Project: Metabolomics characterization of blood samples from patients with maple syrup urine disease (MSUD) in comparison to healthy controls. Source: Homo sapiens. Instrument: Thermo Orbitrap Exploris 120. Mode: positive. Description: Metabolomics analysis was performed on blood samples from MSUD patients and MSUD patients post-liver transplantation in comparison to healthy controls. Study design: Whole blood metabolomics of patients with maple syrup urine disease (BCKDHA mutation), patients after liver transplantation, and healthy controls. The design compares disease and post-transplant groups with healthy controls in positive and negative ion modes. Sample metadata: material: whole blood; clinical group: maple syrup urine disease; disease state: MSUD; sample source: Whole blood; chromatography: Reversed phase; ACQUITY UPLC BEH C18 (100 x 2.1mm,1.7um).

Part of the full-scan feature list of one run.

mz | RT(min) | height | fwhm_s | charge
87.094 | 1.40 | 1.4e5 | 2 | -
389.107 | 1.41 | 2.1e5 | 5 | -
775.213 | 1.41 | 1.9e5 | 5 | -
204.123 | 1.42 | 3.1e5 | 6 | -
515.111 | 1.42 | 1.4e5 | 5 | -
379.104 | 1.42 | 3.0e5 | 5 | -
288.949 | 1.42 | 1.9e5 | 15 | -
337.889 | 1.42 | 1.7e5 | 11 | -
307.072 | 1.43 | 2.0e5 | 5 | -
454.816 | 1.43 | 3.0e5 | 11 | -
233.150 | 1.45 | 3.5e5 | 5 | -
79.018 | 1.45 | 1.4e6 | 6 | -
216.134 | 1.46 | 3.8e5 | 7 | -
163.965 | 1.46 | 2.0e5 | 6 | -
141.959 | 1.47 | 8.2e5 | 31 | -
132.108 | 1.48 | 3.4e5 | 2 | -
132.099 | 1.48 | 9.7e5 | 2 | -
186.956 | 1.48 | 9.5e5 | 9 | 1
159.969 | 1.48 | 5.2e5 | 27 | -
185.983 | 1.48 | 2.9e5 | 8 | -
335.043 | 1.48 | 1.8e5 | 5 | -
76.771 | 1.49 | 1.2e5 | 4 | -
216.636 | 1.49 | 1.2e5 | 5 | -
405.010 | 1.50 | 1.5e5 | 5 | -
175.031 | 1.50 | 2.5e5 | 5 | -
307.072 | 1.51 | 3.2e5 | 5 | 2
153.956 | 1.51 | 2.1e5 | 6 | -
209.964 | 1.51 | 1.6e5 | 4 | -
346.009 | 1.51 | 1.4e6 | 9 | -
232.980 | 1.51 | 4.2e5 | 4 | -
130.967 | 1.51 | 1.9e5 | 5 | -
333.539 | 1.51 | 1.4e5 | 6 | -
79.018 | 1.52 | 1.5e6 | 4 | -
90.526 | 1.52 | 1.5e6 | 2 | -
144.957 | 1.52 | 2.9e5 | 12 | -
293.107 | 1.52 | 1.6e5 | 4 | 1
608.089 | 1.52 | 1.6e5 | 4 | -
365.112 | 1.52 | 1.2e5 | 3 | -
268.104 | 1.52 | 8.4e5 | 4 | 1
295.102 | 1.52 | 4.0e5 | 5 | 1
